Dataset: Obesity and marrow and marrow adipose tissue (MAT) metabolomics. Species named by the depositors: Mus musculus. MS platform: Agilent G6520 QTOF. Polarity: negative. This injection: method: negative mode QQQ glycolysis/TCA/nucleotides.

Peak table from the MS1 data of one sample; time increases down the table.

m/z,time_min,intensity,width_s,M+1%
257.822,12.83,1.0e3,52,-
272.888,12.83,1.0e3,8,-
490.278,12.83,9.2e2,28,-
195.036,12.84,1.4e3,45,-
543.291,12.86,7.9e2,12,-
289.096,12.88,8.9e2,11,-
699.362,12.88,8.9e2,45,-
285.100,12.88,8.4e2,8,-
313.912,12.89,1.0e3,79,-
390.130,12.89,9.9e2,25,-
462.272,12.89,9.8e2,27,-
367.067,12.89,8.5e2,49,-
314.909,12.91,1.6e3,152,-
304.066,12.91,1.4e3,51,-
729.362,12.91,8.5e2,49,42
275.107,12.91,8.1e2,12,-
153.870,12.93,9.6e2,34,-
332.920,12.93,9.4e2,52,-
289.912,12.94,2.0e3,96,-
276.052,12.94,1.8e3,29,-
419.218,12.94,9.3e2,17,-
407.283,12.94,9.0e2,43,-
293.895,12.94,8.0e2,27,-
164.838,12.96,1.7e3,62,-
396.868,12.96,1.5e3,31,-
330.981,12.96,9.9e2,14,-
195.040,12.98,1.1e3,8,-
297.823,12.98,1.0e3,32,-
586.346,12.98,9.1e2,9,-
335.909,12.98,8.8e2,8,-
276.935,12.98,8.8e2,45,-
472.251,12.99,1.6e3,40,-
458.228,12.99,9.1e2,19,-
212.932,13.01,1.5e3,123,-
253.017,13.01,1.2e3,12,-
661.374,13.01,8.8e2,79,-
263.058,13.01,8.6e2,68,-
348.880,13.01,8.5e2,25,-
370.873,13.03,1.0e3,52,-
527.276,13.03,8.8e2,14,-
545.295,13.03,8.4e2,28,-
195.037,13.04,1.2e3,20,-
463.269,13.06,1.2e3,16,-
462.275,13.06,1.1e3,12,-
530.308,13.06,1.0e3,17,-
727.362,13.06,9.9e2,21,-
622.331,13.06,9.1e2,21,-
490.285,13.06,8.9e2,30,-
637.353,13.06,8.3e2,34,-
253.011,13.08,1.4e3,5,-
209.066,13.08,9.5e2,17,-
173.959,13.11,1.8e3,126,-
290.911,13.11,1.6e3,10,-
356.997,13.11,1.4e3,90,-
586.354,13.11,8.2e2,8,-
338.902,13.13,8.6e2,9,-
419.217,13.14,8.4e2,10,-
446.244,13.16,1.2e3,20,-
365.892,13.16,1.1e3,47,-
259.923,13.16,9.3e2,31,-
330.085,13.16,8.6e2,6,-
219.848,13.16,7.9e2,24,-
275.057,13.18,8.6e2,22,-
515.288,13.19,1.7e3,32,-
346.880,13.19,1.2e3,27,-
473.270,13.19,1.2e3,28,-
499.274,13.19,8.1e2,25,-
504.289,13.19,8.0e2,14,-
255.824,13.21,1.3e3,56,-
235.924,13.21,9.6e2,25,-
257.822,13.24,1.3e3,26,-
290.907,13.24,1.1e3,5,-
577.039,13.29,8.4e2,15,-
780.021,13.31,1.5e3,18,27
291.092,13.31,1.4e3,7,-
325.185,13.31,1.1e3,16,-
684.089,13.31,1.1e3,13,-
548.046,13.31,1.0e3,17,-
706.072,13.31,8.4e2,16,-
738.038,13.33,2.0e3,14,25
644.032,13.33,9.7e2,14,-
564.045,13.33,9.3e2,15,-
663.350,13.33,9.1e2,42,-
635.973,13.33,8.4e2,15,-
619.999,13.34,2.0e3,16,27
311.172,13.34,1.0e3,15,-
544.058,13.36,1.5e3,13,-
1081.120,13.36,1.4e3,11,47
932.642,13.36,1.2e3,10,83
291.088,13.38,1.9e3,10,-
778.023,13.38,1.9e3,18,-
662.350,13.38,9.9e2,9,-
408.016,13.39,1.6e3,14,15
766.081,13.39,1.5e3,18,33
421.225,13.39,9.5e2,113,-
662.615,13.41,1.1e3,8,-
309.103,13.42,1.4e3,46,-
193.056,13.42,8.9e2,28,-
248.049,13.44,1.5e3,6,-
330.980,13.44,9.6e2,22,-
